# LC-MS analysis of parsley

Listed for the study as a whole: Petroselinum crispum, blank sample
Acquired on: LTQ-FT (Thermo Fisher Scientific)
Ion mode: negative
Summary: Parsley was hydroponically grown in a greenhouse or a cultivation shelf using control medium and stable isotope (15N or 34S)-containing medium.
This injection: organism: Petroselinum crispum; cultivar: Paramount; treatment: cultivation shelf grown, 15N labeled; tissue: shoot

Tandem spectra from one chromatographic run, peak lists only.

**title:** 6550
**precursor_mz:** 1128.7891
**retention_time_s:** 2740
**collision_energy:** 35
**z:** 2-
564.227 = 99.2%
563.228 = 100.0%
431.245 = 2.3%

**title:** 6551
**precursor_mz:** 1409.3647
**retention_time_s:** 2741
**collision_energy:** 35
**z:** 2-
1390.108 = 100.0%

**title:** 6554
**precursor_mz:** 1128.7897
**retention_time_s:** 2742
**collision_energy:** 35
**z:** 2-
564.255 = 76.0%
563.239 = 100.0%

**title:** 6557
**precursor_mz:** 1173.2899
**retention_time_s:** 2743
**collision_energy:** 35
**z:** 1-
1157.440 = 32.3%
1143.245 = 10.7%
1095.599 = 35.9%
1004.914 = 37.7%
998.151 = 19.7%
898.130 = 4.7%
892.075 = 100.0%
831.296 = 20.7%
813.908 = 8.3%
432.270 = 9.6%

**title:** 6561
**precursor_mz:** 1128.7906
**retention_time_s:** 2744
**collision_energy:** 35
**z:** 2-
564.250 = 74.0%
563.266 = 100.0%

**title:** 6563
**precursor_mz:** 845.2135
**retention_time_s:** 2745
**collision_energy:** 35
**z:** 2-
1128.996 = 24.0%
1127.945 = 92.0%
1126.896 = 43.2%
829.503 = 2.3%
828.622 = 8.6%
827.442 = 5.4%
683.502 = 3.1%
670.363 = 8.9%
669.019 = 3.6%
565.307 = 10.4%
564.219 = 57.3%
563.213 = 100.0%

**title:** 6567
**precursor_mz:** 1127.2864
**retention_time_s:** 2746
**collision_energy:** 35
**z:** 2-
1109.187 = 13.1%
1051.296 = 5.0%
1033.442 = 6.2%
963.356 = 16.2%
771.117 = 3.9%
591.329 = 3.0%
563.211 = 100.0%
537.212 = 13.8%
371.428 = 5.4%

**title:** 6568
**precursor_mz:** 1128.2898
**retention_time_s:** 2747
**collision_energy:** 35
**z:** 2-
563.249 = 100.0%

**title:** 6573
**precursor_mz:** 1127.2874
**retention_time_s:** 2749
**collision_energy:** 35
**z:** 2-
1109.262 = 5.9%
661.318 = 2.2%
563.314 = 100.0%
443.635 = 2.1%

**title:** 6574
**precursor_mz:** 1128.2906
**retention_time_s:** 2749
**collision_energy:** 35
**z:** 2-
563.221 = 100.0%
431.175 = 2.6%

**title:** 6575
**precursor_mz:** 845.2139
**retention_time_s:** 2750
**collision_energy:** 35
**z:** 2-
1126.925 = 14.1%
827.510 = 74.2%
826.523 = 100.0%
801.427 = 8.5%
782.448 = 9.5%
765.712 = 10.9%
701.502 = 7.4%
683.143 = 8.5%
669.475 = 51.4%
668.387 = 53.2%
666.549 = 6.6%
563.340 = 28.1%
507.612 = 17.2%
506.974 = 11.2%

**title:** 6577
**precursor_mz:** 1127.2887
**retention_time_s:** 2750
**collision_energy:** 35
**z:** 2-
1257.533 = 5.7%
1083.729 = 3.9%
999.474 = 4.2%
951.441 = 24.4%
731.609 = 2.1%
649.486 = 2.4%
647.366 = 3.3%
563.219 = 100.0%
561.909 = 5.8%
469.322 = 5.2%
465.311 = 5.6%
428.367 = 2.8%

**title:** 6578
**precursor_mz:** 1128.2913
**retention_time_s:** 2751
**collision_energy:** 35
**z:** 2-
564.268 = 2.2%
563.253 = 100.0%

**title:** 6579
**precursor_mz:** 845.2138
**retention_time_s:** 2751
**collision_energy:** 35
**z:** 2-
1126.997 = 13.0%
827.562 = 100.0%
826.504 = 56.2%
801.315 = 5.0%
765.316 = 4.5%
683.174 = 9.2%
669.597 = 51.4%
668.516 = 20.1%
666.573 = 10.3%
651.558 = 5.1%
563.226 = 15.6%
507.430 = 17.2%
506.355 = 6.3%
489.658 = 4.2%

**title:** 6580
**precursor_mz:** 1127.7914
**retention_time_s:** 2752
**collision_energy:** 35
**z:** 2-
563.277 = 100.0%
431.268 = 2.6%

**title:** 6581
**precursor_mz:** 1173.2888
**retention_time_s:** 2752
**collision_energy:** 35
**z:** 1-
1154.242 = 13.6%
1153.327 = 100.0%
1136.605 = 13.3%
1125.025 = 3.0%
1043.140 = 4.1%
883.101 = 4.1%
779.316 = 7.7%
751.259 = 14.6%
611.360 = 4.4%
563.441 = 6.2%

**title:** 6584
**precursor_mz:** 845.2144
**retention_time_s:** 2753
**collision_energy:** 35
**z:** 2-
1126.823 = 6.5%
827.528 = 65.0%
826.439 = 100.0%
815.552 = 5.8%
812.527 = 7.2%
809.482 = 5.9%
785.443 = 6.6%
683.253 = 20.7%
669.566 = 42.6%
668.504 = 18.7%
667.674 = 17.1%
666.556 = 6.5%
563.284 = 17.9%
507.379 = 15.0%

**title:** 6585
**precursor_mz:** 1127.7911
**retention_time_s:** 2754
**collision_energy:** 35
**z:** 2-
563.237 = 100.0%

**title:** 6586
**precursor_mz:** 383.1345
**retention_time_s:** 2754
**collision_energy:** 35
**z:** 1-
323.095 = 3.1%
178.991 = 100.0%
164.046 = 40.3%

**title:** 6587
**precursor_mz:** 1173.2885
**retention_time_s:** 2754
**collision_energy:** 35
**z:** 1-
1153.104 = 100.0%
1137.250 = 60.6%
1129.336 = 40.9%
1086.114 = 26.8%
1070.331 = 73.9%
1011.395 = 55.9%
992.618 = 9.2%
981.560 = 45.3%
884.118 = 56.2%
817.247 = 27.3%
787.541 = 22.3%
710.126 = 22.3%
590.816 = 15.8%
523.622 = 21.2%

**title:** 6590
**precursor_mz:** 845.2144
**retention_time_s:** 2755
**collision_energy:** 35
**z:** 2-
1126.887 = 81.3%
827.524 = 9.1%
826.823 = 3.0%
801.388 = 2.5%
683.213 = 6.2%
669.431 = 6.2%
563.200 = 100.0%
507.487 = 3.0%

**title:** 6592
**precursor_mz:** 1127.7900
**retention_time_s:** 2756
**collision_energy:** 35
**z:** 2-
563.296 = 100.0%

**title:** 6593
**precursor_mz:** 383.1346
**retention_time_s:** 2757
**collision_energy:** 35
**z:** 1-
323.224 = 5.9%
179.016 = 100.0%
163.995 = 33.5%

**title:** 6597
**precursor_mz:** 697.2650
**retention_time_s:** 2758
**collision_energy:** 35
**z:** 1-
679.446 = 7.9%
678.363 = 3.4%
665.313 = 6.8%
664.307 = 2.7%
637.210 = 2.1%
636.264 = 2.8%
539.257 = 100.0%
538.361 = 16.5%
521.492 = 2.6%
507.359 = 10.3%
506.435 = 2.2%
338.139 = 3.8%
337.239 = 4.3%

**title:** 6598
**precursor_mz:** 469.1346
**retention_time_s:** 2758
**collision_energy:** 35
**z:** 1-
367.244 = 7.2%
325.136 = 100.0%

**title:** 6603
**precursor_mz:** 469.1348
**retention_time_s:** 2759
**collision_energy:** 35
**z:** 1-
367.227 = 5.9%
325.117 = 100.0%

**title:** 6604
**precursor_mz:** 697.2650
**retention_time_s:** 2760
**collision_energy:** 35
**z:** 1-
679.396 = 7.6%
678.265 = 2.6%
665.336 = 9.0%
664.245 = 3.6%
539.208 = 100.0%
538.445 = 23.2%
507.358 = 14.4%
338.247 = 6.4%
337.157 = 6.9%

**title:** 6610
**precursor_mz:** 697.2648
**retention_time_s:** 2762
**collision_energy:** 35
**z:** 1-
679.513 = 3.9%
678.759 = 4.2%
665.296 = 10.6%
636.380 = 2.6%
539.232 = 100.0%
538.431 = 14.3%
507.134 = 12.6%
338.251 = 6.4%
337.160 = 7.5%

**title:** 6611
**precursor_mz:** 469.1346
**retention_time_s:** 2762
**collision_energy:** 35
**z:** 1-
367.070 = 5.3%
325.130 = 100.0%

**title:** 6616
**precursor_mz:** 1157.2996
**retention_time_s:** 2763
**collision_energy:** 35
1139.856 = 74.7%
1139.128 = 84.4%
1124.635 = 65.4%
1109.528 = 100.0%
608.538 = 40.3%
593.194 = 25.4%
563.199 = 36.1%
546.560 = 20.1%

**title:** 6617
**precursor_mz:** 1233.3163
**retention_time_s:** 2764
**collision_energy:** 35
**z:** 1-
1188.404 = 19.4%
1155.342 = 61.7%
1142.044 = 17.9%
799.613 = 73.4%
731.268 = 35.6%
683.700 = 77.8%
493.366 = 100.0%

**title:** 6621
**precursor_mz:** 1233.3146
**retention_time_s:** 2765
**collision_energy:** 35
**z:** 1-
1213.073 = 69.7%
1188.203 = 41.1%
793.346 = 15.6%
651.788 = 52.1%
591.508 = 100.0%

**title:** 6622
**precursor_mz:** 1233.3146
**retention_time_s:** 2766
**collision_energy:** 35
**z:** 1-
1213.652 = 87.4%
1204.723 = 23.1%
1202.436 = 32.9%
1189.695 = 100.0%
1029.311 = 50.5%
933.257 = 23.4%
772.949 = 31.6%
639.134 = 36.4%
633.100 = 26.9%
473.300 = 11.2%
406.137 = 52.5%

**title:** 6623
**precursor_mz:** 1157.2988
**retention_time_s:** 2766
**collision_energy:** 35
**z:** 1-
1096.485 = 14.6%
1056.443 = 43.3%
977.309 = 7.4%
887.213 = 50.1%
861.119 = 92.1%
635.207 = 25.8%
577.385 = 44.0%
563.237 = 100.0%
417.205 = 14.4%

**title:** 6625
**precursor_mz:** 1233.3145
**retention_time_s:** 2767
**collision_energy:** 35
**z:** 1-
1215.893 = 33.2%
1213.421 = 29.2%
1152.851 = 46.9%
1101.166 = 53.0%
1051.226 = 100.0%
891.621 = 77.9%
882.613 = 15.4%
705.367 = 27.4%

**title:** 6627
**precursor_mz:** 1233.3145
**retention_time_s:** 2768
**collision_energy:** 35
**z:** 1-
1216.670 = 95.8%
1198.562 = 100.0%
1189.641 = 23.9%
1140.297 = 38.3%
1100.638 = 22.8%
945.834 = 26.2%
756.891 = 30.7%
647.546 = 20.2%
375.174 = 17.3%

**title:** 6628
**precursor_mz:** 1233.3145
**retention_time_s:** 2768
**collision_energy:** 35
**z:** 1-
1190.620 = 100.0%
1174.390 = 21.1%
1127.630 = 29.7%
1073.215 = 10.0%
909.421 = 31.8%
900.164 = 53.5%
871.336 = 21.9%
499.104 = 45.7%
467.307 = 39.2%
422.327 = 29.1%

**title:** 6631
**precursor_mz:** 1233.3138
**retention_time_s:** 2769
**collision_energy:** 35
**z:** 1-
1216.255 = 6.4%
1214.012 = 21.9%
1154.897 = 26.9%
1132.344 = 32.2%
1106.592 = 15.6%
1057.274 = 6.4%
1015.228 = 100.0%
963.819 = 23.6%
875.204 = 74.0%
863.331 = 19.8%
765.722 = 24.1%

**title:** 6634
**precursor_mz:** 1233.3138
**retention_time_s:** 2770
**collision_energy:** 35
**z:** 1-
1209.351 = 55.0%
1207.178 = 97.9%
1203.675 = 78.4%
1191.603 = 72.0%
1090.565 = 23.7%
1041.477 = 96.7%
1017.126 = 30.7%
987.758 = 82.8%
955.205 = 100.0%
949.276 = 30.7%
821.050 = 54.9%
799.489 = 38.0%
521.310 = 42.3%
378.948 = 30.8%

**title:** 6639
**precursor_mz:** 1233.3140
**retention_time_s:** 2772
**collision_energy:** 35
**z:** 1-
1217.354 = 41.8%
1215.129 = 56.0%
1214.175 = 100.0%
1203.123 = 34.3%
1196.528 = 68.3%
1172.890 = 23.5%
1156.369 = 38.2%
1154.746 = 19.0%
1073.183 = 61.7%
1036.657 = 18.9%
933.149 = 36.1%
722.218 = 23.3%
640.444 = 52.3%
569.553 = 43.9%

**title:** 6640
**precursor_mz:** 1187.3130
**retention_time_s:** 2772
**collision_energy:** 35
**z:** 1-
1155.336 = 16.5%
1063.526 = 30.7%
927.325 = 36.6%
791.201 = 24.8%
699.568 = 34.1%
635.325 = 33.4%
593.142 = 100.0%
485.442 = 57.8%

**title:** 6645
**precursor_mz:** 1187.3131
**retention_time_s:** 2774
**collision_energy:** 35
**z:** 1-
1168.618 = 6.1%
1028.578 = 12.3%
935.653 = 5.0%
893.673 = 3.8%
887.321 = 8.7%
681.962 = 3.0%
593.222 = 100.0%
473.284 = 38.3%

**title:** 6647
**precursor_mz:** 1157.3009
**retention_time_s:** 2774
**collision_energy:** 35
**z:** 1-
1138.780 = 14.0%
1093.775 = 97.4%
1067.422 = 41.0%
995.432 = 25.4%
806.477 = 18.9%
793.496 = 15.8%
681.045 = 7.5%
667.691 = 100.0%
591.217 = 40.7%
563.428 = 50.9%
459.477 = 27.9%
369.406 = 21.4%

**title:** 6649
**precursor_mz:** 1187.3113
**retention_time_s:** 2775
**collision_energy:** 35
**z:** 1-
1155.421 = 100.0%
1142.414 = 92.5%
1133.777 = 41.5%
1101.624 = 49.0%
1067.567 = 47.7%
987.334 = 27.9%
891.785 = 18.0%
863.071 = 12.9%
686.330 = 29.5%
664.435 = 16.4%
611.251 = 31.0%
593.307 = 74.6%

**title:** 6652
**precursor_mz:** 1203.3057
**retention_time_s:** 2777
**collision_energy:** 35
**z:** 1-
1184.692 = 25.3%
1172.430 = 28.6%
1166.615 = 27.6%
1159.497 = 100.0%
1155.220 = 43.6%
1125.430 = 44.2%
1114.815 = 26.6%
1008.337 = 55.7%
985.979 = 89.7%
932.200 = 24.1%
908.202 = 22.2%
743.283 = 23.1%
709.080 = 51.0%
609.472 = 26.3%

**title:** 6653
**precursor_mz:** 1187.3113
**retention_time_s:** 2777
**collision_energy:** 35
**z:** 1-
1156.613 = 17.3%
1155.505 = 16.5%
1144.566 = 12.0%
1143.761 = 31.2%
1111.808 = 13.2%
1071.932 = 18.2%
917.226 = 17.0%
893.258 = 26.7%
875.681 = 9.3%
857.262 = 22.9%
818.437 = 15.4%
745.419 = 11.0%
594.366 = 17.3%
593.269 = 100.0%

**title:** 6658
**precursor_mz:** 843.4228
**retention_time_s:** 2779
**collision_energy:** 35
825.512 = 100.0%
824.818 = 26.1%
813.626 = 12.6%
812.774 = 5.1%
807.474 = 7.3%
783.448 = 6.7%
781.548 = 9.3%
763.645 = 4.9%
681.395 = 5.5%
667.548 = 28.4%
666.733 = 5.7%
665.461 = 29.1%
664.421 = 6.5%
505.423 = 17.1%

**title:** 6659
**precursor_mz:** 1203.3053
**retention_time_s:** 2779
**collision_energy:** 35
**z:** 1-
1184.439 = 16.5%
1183.322 = 22.7%
1170.693 = 100.0%
1159.574 = 57.1%
1158.280 = 57.6%
1122.227 = 17.6%
1038.341 = 88.0%
1023.363 = 31.5%
986.755 = 17.4%
934.570 = 27.1%
734.305 = 79.8%
733.620 = 35.4%
545.430 = 56.4%
497.209 = 23.1%

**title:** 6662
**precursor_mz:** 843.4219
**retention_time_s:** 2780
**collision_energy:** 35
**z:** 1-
825.491 = 100.0%
824.695 = 17.0%
813.560 = 7.7%
807.479 = 10.3%
799.385 = 2.6%
781.392 = 7.6%
763.634 = 6.2%
681.516 = 2.9%
667.536 = 38.8%
666.480 = 4.4%
665.457 = 31.0%
663.512 = 2.9%
505.503 = 21.6%
487.386 = 3.5%

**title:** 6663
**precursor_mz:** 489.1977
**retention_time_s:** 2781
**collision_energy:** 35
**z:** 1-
471.291 = 70.1%
470.094 = 10.7%
453.229 = 8.4%
445.356 = 7.0%
443.311 = 100.0%
429.201 = 38.0%
427.461 = 9.0%
371.182 = 13.0%
327.108 = 6.5%
234.970 = 9.2%
192.975 = 6.4%
174.982 = 20.3%
172.976 = 12.7%
157.040 = 8.4%

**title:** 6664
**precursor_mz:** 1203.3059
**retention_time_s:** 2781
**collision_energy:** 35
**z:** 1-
1172.861 = 100.0%
1167.784 = 25.0%
1159.253 = 53.7%
1147.755 = 19.5%
1137.494 = 40.8%
1128.536 = 26.5%
1124.397 = 37.8%
1088.565 = 20.8%
1036.669 = 20.2%
1026.774 = 49.3%
741.388 = 17.9%
686.247 = 25.1%
636.479 = 31.2%
371.348 = 25.1%

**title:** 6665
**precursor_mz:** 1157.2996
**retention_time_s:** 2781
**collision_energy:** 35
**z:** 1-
1126.104 = 7.0%
1122.411 = 4.5%
1089.652 = 12.9%
1072.599 = 10.9%
1051.801 = 4.7%
942.435 = 8.7%
841.375 = 8.4%
730.392 = 5.0%
654.280 = 10.4%
617.766 = 5.5%
593.239 = 30.9%
564.343 = 4.9%
563.239 = 100.0%
489.338 = 11.1%

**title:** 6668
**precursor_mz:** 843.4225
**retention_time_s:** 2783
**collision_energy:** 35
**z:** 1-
825.465 = 100.0%
824.438 = 9.6%
813.532 = 13.4%
807.591 = 5.6%
799.461 = 8.5%
783.538 = 4.6%
781.441 = 12.0%
763.570 = 4.6%
681.426 = 2.6%
667.543 = 35.5%
666.843 = 2.9%
665.593 = 24.1%
505.410 = 24.1%
487.326 = 4.2%

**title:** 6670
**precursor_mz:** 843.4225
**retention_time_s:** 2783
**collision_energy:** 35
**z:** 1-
826.525 = 34.0%
825.482 = 100.0%
813.541 = 5.4%
807.438 = 5.1%
783.630 = 3.3%
782.809 = 4.3%
781.649 = 8.4%
682.494 = 3.6%
668.526 = 12.8%
667.501 = 32.1%
666.589 = 6.6%
665.514 = 20.2%
506.382 = 3.7%
505.473 = 19.1%

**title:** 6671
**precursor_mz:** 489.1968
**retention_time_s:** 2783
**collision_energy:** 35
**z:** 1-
471.391 = 83.4%
470.378 = 10.0%
453.091 = 11.9%
445.426 = 15.2%
443.354 = 100.0%
442.411 = 6.6%
429.276 = 38.7%
371.122 = 9.4%
367.206 = 7.7%
345.326 = 11.4%
337.207 = 8.5%
235.188 = 7.4%
175.023 = 14.3%
173.195 = 14.1%

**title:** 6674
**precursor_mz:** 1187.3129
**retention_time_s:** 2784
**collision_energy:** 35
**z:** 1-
1156.284 = 48.7%
1147.650 = 47.6%
1135.310 = 39.5%
1127.800 = 38.6%
1029.430 = 28.7%
1018.814 = 24.2%
959.144 = 23.7%
951.463 = 59.0%
918.233 = 35.5%
850.803 = 23.2%
681.340 = 33.5%
652.069 = 49.7%
623.293 = 42.7%
593.370 = 100.0%

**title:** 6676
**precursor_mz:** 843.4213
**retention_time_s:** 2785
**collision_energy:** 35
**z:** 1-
826.468 = 35.7%
825.486 = 100.0%
813.585 = 3.7%
807.464 = 3.1%
783.490 = 4.1%
782.570 = 3.2%
781.522 = 9.5%
763.539 = 2.5%
668.542 = 11.3%
667.513 = 31.2%
666.590 = 6.8%
665.570 = 15.8%
506.579 = 5.1%
505.473 = 15.2%

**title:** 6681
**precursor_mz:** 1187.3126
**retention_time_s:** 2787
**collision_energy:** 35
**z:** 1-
1156.767 = 5.7%
1144.284 = 6.6%
692.114 = 2.5%
593.255 = 100.0%
341.328 = 3.3%

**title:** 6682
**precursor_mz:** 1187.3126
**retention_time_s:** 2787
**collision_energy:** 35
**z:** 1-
1156.636 = 38.3%
1138.394 = 16.6%
1124.473 = 18.2%
1092.585 = 20.3%
1068.630 = 13.6%
1025.745 = 24.5%
1008.797 = 17.5%
974.492 = 11.7%
938.414 = 11.5%
594.227 = 99.9%
593.243 = 100.0%
578.493 = 19.4%
527.449 = 23.2%
507.329 = 11.4%

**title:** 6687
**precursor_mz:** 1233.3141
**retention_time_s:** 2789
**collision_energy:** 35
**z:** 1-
1213.013 = 100.0%
1189.799 = 59.6%
1181.211 = 42.7%
984.338 = 10.3%
875.182 = 9.4%
781.714 = 65.6%
669.379 = 23.4%
439.451 = 25.3%

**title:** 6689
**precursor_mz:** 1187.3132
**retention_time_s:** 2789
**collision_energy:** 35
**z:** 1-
1171.594 = 5.6%
1170.483 = 11.6%
1158.208 = 7.9%
1155.859 = 5.1%
1145.369 = 4.4%
1128.330 = 14.0%
1031.262 = 7.7%
939.375 = 4.1%
894.576 = 9.0%
891.749 = 6.7%
683.366 = 3.4%
594.363 = 100.0%
593.193 = 75.3%
465.216 = 10.6%

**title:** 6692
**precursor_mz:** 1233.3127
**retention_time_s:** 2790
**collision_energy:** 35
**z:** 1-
1215.453 = 29.2%
1214.532 = 74.7%
1206.083 = 15.6%
1097.146 = 100.0%
932.259 = 27.5%

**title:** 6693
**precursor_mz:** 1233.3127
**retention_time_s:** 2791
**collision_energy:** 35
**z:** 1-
1213.593 = 21.4%
1165.170 = 100.0%
933.246 = 67.4%
753.751 = 47.7%
638.144 = 67.5%
637.102 = 21.4%

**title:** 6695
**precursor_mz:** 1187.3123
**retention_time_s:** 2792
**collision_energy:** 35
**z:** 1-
594.247 = 97.2%
593.225 = 100.0%

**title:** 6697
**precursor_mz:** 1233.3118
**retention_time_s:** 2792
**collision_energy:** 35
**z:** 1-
1215.773 = 20.5%
1214.015 = 3.5%
1213.403 = 100.0%
1057.914 = 20.6%
1057.160 = 67.0%
1047.635 = 16.1%
803.228 = 14.5%
639.168 = 24.8%
637.211 = 17.9%

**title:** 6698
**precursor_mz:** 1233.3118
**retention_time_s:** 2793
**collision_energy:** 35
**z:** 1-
1215.513 = 59.7%
1190.450 = 67.3%
1171.303 = 90.4%
771.337 = 100.0%
699.405 = 65.4%

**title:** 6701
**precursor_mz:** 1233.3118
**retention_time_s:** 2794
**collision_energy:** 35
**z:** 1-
1217.410 = 100.0%
1190.420 = 27.4%
1173.432 = 77.8%
1000.971 = 33.6%
891.497 = 64.7%
822.398 = 28.7%
810.160 = 20.6%
715.880 = 16.2%
656.560 = 23.8%
640.339 = 48.7%
623.222 = 13.2%
507.531 = 93.1%
491.138 = 9.3%
435.360 = 18.2%

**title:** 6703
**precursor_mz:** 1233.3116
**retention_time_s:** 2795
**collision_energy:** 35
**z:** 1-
1215.287 = 31.1%
1104.307 = 52.0%
1103.500 = 17.5%
933.230 = 16.2%
892.286 = 100.0%
819.185 = 55.7%
733.445 = 60.3%

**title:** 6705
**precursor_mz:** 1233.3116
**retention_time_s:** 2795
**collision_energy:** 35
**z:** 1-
1212.810 = 59.8%
1202.275 = 20.9%
1100.763 = 29.5%
1090.138 = 100.0%
1062.636 = 78.5%
826.317 = 37.4%
734.103 = 37.9%
491.664 = 37.3%

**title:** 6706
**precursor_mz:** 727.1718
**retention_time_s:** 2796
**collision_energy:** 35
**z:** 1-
709.497 = 35.2%
685.695 = 45.5%
684.886 = 36.1%
683.358 = 17.6%
667.537 = 54.1%
651.396 = 17.9%
605.430 = 44.1%
583.581 = 54.2%
552.358 = 55.9%
551.518 = 100.0%
523.599 = 19.7%
403.242 = 44.8%
351.107 = 38.8%
268.991 = 17.2%

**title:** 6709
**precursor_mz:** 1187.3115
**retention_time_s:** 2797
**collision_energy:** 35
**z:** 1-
915.195 = 77.3%
891.317 = 100.0%
675.226 = 88.2%
549.280 = 86.3%

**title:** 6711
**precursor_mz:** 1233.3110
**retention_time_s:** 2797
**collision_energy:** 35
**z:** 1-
1216.163 = 34.6%
1191.469 = 19.8%
1175.213 = 38.8%
700.520 = 16.4%
645.449 = 20.0%
639.218 = 71.5%
623.261 = 7.2%
604.281 = 59.8%
522.199 = 100.0%

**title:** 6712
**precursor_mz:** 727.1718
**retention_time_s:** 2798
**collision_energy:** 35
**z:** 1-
709.045 = 100.0%
699.104 = 94.5%
695.059 = 47.9%
691.151 = 39.2%
666.421 = 29.4%
665.238 = 55.8%
606.374 = 29.5%
550.226 = 28.5%
514.127 = 90.9%
505.486 = 32.9%
471.401 = 47.7%
433.386 = 38.8%

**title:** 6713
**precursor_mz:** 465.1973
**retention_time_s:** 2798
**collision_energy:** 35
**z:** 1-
419.074 = 100.0%
310.962 = 13.6%
293.047 = 2.2%
220.937 = 3.0%
148.977 = 2.4%

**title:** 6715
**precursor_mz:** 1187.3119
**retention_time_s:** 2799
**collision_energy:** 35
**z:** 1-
1143.596 = 57.3%
1097.351 = 100.0%
892.237 = 43.4%
768.441 = 84.0%

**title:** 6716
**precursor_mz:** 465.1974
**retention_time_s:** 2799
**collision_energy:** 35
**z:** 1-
419.141 = 100.0%
418.452 = 7.3%
311.054 = 14.9%
293.102 = 3.3%
220.780 = 3.1%

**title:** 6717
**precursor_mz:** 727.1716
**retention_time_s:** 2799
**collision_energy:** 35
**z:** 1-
709.207 = 11.6%
708.411 = 31.1%
695.670 = 45.8%
685.502 = 61.6%
684.625 = 40.4%
666.526 = 70.9%
583.698 = 26.7%
551.537 = 100.0%
389.158 = 23.6%
328.370 = 13.9%

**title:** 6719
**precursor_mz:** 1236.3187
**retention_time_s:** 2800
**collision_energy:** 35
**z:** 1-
1218.689 = 19.9%
1201.051 = 17.4%
1187.305 = 17.5%
1169.349 = 56.5%
1133.821 = 73.9%
1119.716 = 24.5%
1118.449 = 16.8%
1059.223 = 19.3%
984.119 = 24.0%
842.683 = 32.7%
658.201 = 11.6%
642.047 = 100.0%
423.359 = 9.5%
351.182 = 17.9%

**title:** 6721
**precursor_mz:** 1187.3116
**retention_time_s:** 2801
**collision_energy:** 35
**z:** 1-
1143.740 = 34.0%
892.318 = 81.7%
891.393 = 25.2%
859.022 = 100.0%

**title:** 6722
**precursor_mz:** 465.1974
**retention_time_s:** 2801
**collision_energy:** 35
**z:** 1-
419.222 = 100.0%
310.977 = 15.4%
220.927 = 3.2%
148.998 = 3.0%

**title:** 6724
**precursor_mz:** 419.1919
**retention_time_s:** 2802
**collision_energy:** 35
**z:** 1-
374.371 = 7.5%
372.337 = 83.9%
371.377 = 6.5%
343.161 = 5.2%
311.070 = 31.6%
293.153 = 70.1%
275.093 = 7.0%
251.005 = 15.9%
220.763 = 46.3%
191.042 = 43.8%
160.920 = 8.2%
148.940 = 100.0%
130.831 = 16.2%
124.971 = 8.6%

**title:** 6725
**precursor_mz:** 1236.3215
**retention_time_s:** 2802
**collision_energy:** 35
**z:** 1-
1217.257 = 53.8%
1202.281 = 10.3%
1191.712 = 64.8%
1187.550 = 18.1%
1173.772 = 24.4%
933.194 = 12.6%
825.414 = 60.8%
816.594 = 17.2%
644.063 = 18.3%
642.139 = 100.0%
593.265 = 25.5%
550.362 = 15.9%
464.239 = 19.8%
351.257 = 25.8%

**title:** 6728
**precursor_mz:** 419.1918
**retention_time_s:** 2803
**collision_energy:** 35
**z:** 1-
375.303 = 15.0%
372.356 = 74.3%
331.185 = 5.0%
310.996 = 13.5%
299.155 = 5.5%
293.168 = 44.4%
250.989 = 28.5%
239.189 = 5.4%
232.967 = 8.6%
220.812 = 19.7%
191.013 = 43.8%
160.859 = 13.3%
148.907 = 100.0%
130.919 = 15.5%

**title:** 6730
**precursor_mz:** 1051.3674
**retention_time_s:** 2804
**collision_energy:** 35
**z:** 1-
1033.477 = 32.2%
892.693 = 96.2%
875.553 = 20.8%
855.259 = 100.0%
713.663 = 82.5%
593.575 = 33.4%
551.422 = 27.5%

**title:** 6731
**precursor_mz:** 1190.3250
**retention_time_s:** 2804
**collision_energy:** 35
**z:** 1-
1142.223 = 100.0%
1123.606 = 30.9%
1101.582 = 73.2%
903.523 = 97.6%
814.344 = 68.5%
793.179 = 70.9%
718.414 = 31.2%
605.489 = 44.6%
595.078 = 53.5%
594.417 = 76.7%
593.758 = 89.7%
577.139 = 34.9%
518.936 = 31.6%
498.583 = 36.4%

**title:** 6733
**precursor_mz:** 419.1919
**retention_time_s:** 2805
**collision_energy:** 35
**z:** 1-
373.399 = 4.2%
310.913 = 36.9%
293.191 = 42.7%
283.069 = 4.1%
281.098 = 4.9%
274.962 = 8.3%
257.072 = 7.8%
250.859 = 17.8%
220.942 = 35.5%
191.157 = 32.9%
160.951 = 13.7%
148.902 = 100.0%
142.961 = 12.6%
131.063 = 14.8%

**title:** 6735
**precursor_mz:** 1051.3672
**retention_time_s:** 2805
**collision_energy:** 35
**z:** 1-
1033.656 = 44.9%
1007.542 = 22.3%
781.499 = 100.0%
756.736 = 50.1%
755.695 = 19.5%
739.721 = 24.8%
549.822 = 48.2%

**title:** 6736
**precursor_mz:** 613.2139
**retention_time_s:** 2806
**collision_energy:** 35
595.401 = 12.1%
569.419 = 4.6%
481.263 = 5.2%
475.312 = 60.6%
457.269 = 100.0%
449.277 = 8.3%
439.264 = 24.4%
431.209 = 38.8%
413.283 = 93.8%
373.122 = 2.5%
331.190 = 4.1%
301.127 = 3.1%
241.027 = 2.6%
199.046 = 46.7%

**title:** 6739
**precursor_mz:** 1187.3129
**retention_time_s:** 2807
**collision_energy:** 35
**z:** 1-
1165.885 = 38.4%
1144.607 = 78.6%
1143.648 = 31.5%
1130.370 = 54.8%
1127.130 = 34.6%
1108.145 = 44.6%
1056.777 = 37.8%
1010.531 = 34.6%
995.723 = 41.7%
981.691 = 55.2%
979.380 = 30.8%
648.448 = 27.0%
593.398 = 100.0%
487.359 = 48.2%

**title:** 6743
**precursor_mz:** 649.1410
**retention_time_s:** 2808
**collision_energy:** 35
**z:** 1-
634.348 = 50.0%
631.108 = 25.1%
617.476 = 26.2%
613.404 = 11.3%
605.223 = 100.0%
557.269 = 14.5%
547.137 = 17.8%
531.048 = 22.4%
529.244 = 23.5%
527.226 = 14.8%
517.057 = 50.5%
487.275 = 10.2%
323.185 = 21.5%
284.245 = 17.5%

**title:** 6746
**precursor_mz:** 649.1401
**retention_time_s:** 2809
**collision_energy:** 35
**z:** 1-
605.185 = 100.0%
